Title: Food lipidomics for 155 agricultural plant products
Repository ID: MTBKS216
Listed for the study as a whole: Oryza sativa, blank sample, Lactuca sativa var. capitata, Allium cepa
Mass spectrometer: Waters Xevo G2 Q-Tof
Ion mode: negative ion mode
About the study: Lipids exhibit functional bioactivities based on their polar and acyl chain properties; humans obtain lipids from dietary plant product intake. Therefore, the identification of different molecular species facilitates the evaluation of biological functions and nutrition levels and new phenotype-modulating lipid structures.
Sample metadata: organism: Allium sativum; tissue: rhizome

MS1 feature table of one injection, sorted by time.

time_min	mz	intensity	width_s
8.05	144.881	4.7e2	5
8.05	243.905	2.3e2	2
8.05	107.026	1.2e2	3
8.06	672.466	1.4e2	3
8.06	144.885	3.5e2	2
8.08	134.037	3.0e2	1
8.08	160.847	1.6e2	2
8.08	322.713	3.6e2	4
8.09	146.965	3.4e2	10
8.09	142.883	2.0e2	3
8.10	187.945	1.8e2	3
8.10	221.844	4.5e2	1
8.10	101.936	1.6e2	2
8.11	121.035	1.9e2	2
8.11	107.027	1.5e2	4
8.12	318.718	1.1e2	3
8.12	174.956	1.0e2	3
8.13	671.456	4.5e2	2
8.13	320.717	2.1e2	2
8.13	134.033	1.4e2	4
8.13	197.813	4.6e2	4
8.13	324.711	1.2e2	3
8.14	485.279	1.3e2	3
8.15	221.839	3.8e2	1
8.15	221.844	3.4e2	2
8.15	112.985	1.2e2	2
8.16	137.036	1.0e2	3
8.17	231.932	1.0e2	2
8.17	197.810	4.5e2	2
8.17	673.475	1.3e2	1
8.17	219.844	4.1e2	2
8.17	127.054	2.2e2	1
8.17	110.044	2.0e2	3
8.18	243.896	2.2e2	2
8.18	191.860	2.8e2	2
8.19	139.010	1.9e2	2
8.19	734.462	1.7e2	3
8.19	130.045	1.3e2	2
8.19	199.804	2.1e2	1
8.19	197.901	1.8e2	2
8.20	221.842	3.6e2	2
8.21	139.008	1.8e2	1
8.21	133.044	1.1e2	2
8.21	142.884	3.2e2	4
8.21	187.946	2.3e2	2
8.22	255.823	2.9e2	2
8.22	134.037	1.9e2	3
8.22	164.841	1.5e2	3
8.22	889.697	3.1e2	2
8.22	672.469	3.9e2	4
8.22	136.057	2.3e2	1
8.23	243.901	3.4e2	1
8.23	144.881	3.4e2	2
8.23	589.588	2.8e2	2
8.23	127.050	1.7e2	3
8.24	160.846	2.0e2	1
8.24	318.727	2.5e2	2
8.25	107.028	2.2e2	2
8.25	123.057	1.2e2	5
8.25	142.881	3.1e2	2
8.25	320.717	3.0e2	1
8.26	100.932	4.7e2	2
8.26	144.885	2.6e2	1
8.26	142.888	3.2e2	1
8.26	188.857	1.2e2	2
8.26	187.100	9.9e1	4
8.27	199.807	1.8e2	4
8.27	219.845	4.3e2	5
8.27	197.810	3.6e2	3
8.27	255.826	2.3e2	2
8.27	146.968	2.0e2	1
8.27	286.757	1.9e2	2
8.27	106.043	1.8e2	4
8.28	150.070	1.4e2	2
8.28	121.043	1.2e2	1
8.29	160.844	1.6e2	2
8.29	734.453	1.0e2	2
8.29	144.882	4.4e2	2
8.29	148.055	1.9e2	2
8.29	119.951	1.6e2	2
8.29	134.041	1.2e2	2
8.30	672.468	2.7e2	2
8.30	693.442	1.1e2	2
8.30	320.713	2.5e2	3
8.30	197.807	2.5e2	2
8.30	697.469	2.0e2	2
8.31	187.939	3.1e2	1
8.31	322.718	2.5e2	4
8.31	243.904	2.7e2	2
8.31	159.976	1.1e2	2
8.31	195.814	2.3e2	3
8.32	261.893	1.7e2	2
8.32	279.857	1.1e2	3
8.32	293.174	1.1e2	3
8.33	320.718	3.2e2	2
8.34	219.846	4.1e2	3
8.34	144.886	4.0e2	3
8.34	231.927	2.8e2	2
8.34	255.818	1.5e2	2
8.35	142.886	2.4e2	5
8.35	146.884	1.2e2	1
8.36	221.844	4.5e2	3
8.37	672.459	1.6e2	4
8.37	191.855	1.3e2	2
8.37	121.040	2.0e2	2
8.38	199.809	3.5e2	2
8.38	146.963	3.1e2	2
8.38	299.198	4.2e2	2
8.38	320.717	2.1e2	3
8.39	696.477	1.9e2	2
8.40	106.044	1.1e2	2
8.40	300.200	2.3e2	1
8.40	156.895	2.2e2	2
8.40	261.890	1.3e2	3
8.40	195.811	4.6e2	2
8.40	485.286	3.4e2	3
8.40	122.039	2.1e2	2
8.40	162.839	1.1e2	2
8.41	182.842	2.0e2	2
8.41	201.960	2.6e2	2
8.42	324.717	1.7e2	2
8.43	430.626	1.5e2	2
8.43	127.052	1.6e2	4
8.43	125.033	1.3e2	2
8.44	160.054	1.5e2	2
8.44	144.925	1.1e2	2
8.45	148.050	3.2e2	1
8.45	187.943	2.0e2	2
8.45	697.478	2.0e2	3
8.46	672.471	1.5e2	2
8.46	255.824	1.5e2	2
8.46	139.003	1.2e2	1
8.46	257.824	1.2e2	2
8.47	144.882	4.3e2	3
8.47	159.974	1.5e2	2
8.47	195.813	4.5e2	3
8.47	123.060	2.1e2	2
8.47	758.474	1.2e2	1
8.48	142.881	2.4e2	4
8.48	286.758	3.1e2	2
8.48	107.022	1.5e2	1
8.48	144.874	1.5e2	1
8.48	138.022	1.2e2	1
8.49	102.934	1.1e2	3
8.50	180.839	4.9e2	2
8.50	159.980	1.7e2	1
8.50	121.039	1.5e2	2
8.51	161.048	3.0e2	2
8.51	134.039	1.2e2	1
8.51	219.844	4.8e2	2
8.51	216.884	9.9e1	1
8.52	144.876	4.5e2	1
8.53	164.038	1.1e2	2
8.54	320.714	3.2e2	3
8.54	142.883	2.8e2	2
8.54	672.467	2.4e2	4
8.54	221.843	4.3e2	3
8.54	142.040	3.2e2	2
8.54	119.948	1.7e2	2
8.55	144.881	3.1e2	2
8.55	157.933	1.2e2	1
8.55	696.475	2.8e2	3
8.55	121.039	2.7e2	1
8.55	138.020	1.1e2	4
8.55	106.038	1.8e2	2
8.56	485.279	1.4e2	2
8.57	697.474	1.8e2	2
8.57	150.064	1.1e2	1
8.58	219.849	3.1e2	2
8.58	123.056	1.8e2	2
8.58	695.454	4.0e2	2
8.59	146.881	1.7e2	3
8.59	136.050	1.2e2	3
8.60	187.943	2.2e2	6
8.60	221.841	2.1e2	2
8.60	201.959	1.7e2	3
8.60	318.720	1.3e2	3
8.60	197.807	4.4e2	5
8.60	130.043	3.9e2	2
8.60	320.718	3.1e2	2
8.60	106.042	2.1e2	2
8.60	199.806	1.9e2	2
8.60	696.461	1.5e2	1
8.60	100.939	2.5e2	1
8.60	148.053	2.4e2	2
8.61	255.826	1.8e2	4
8.61	191.857	1.8e2	2
8.61	201.802	1.3e2	3
8.61	324.717	1.9e2	2
8.62	182.835	1.6e2	2
8.62	100.933	4.5e2	3
8.62	243.897	2.0e2	1
8.63	106.044	1.1e2	2
8.65	695.459	3.4e2	3
8.65	485.279	1.5e2	2
8.65	142.883	4.2e2	2
8.65	195.812	3.0e2	10
8.67	671.457	4.6e2	2
8.67	136.052	1.9e2	1
8.67	122.036	1.1e2	2
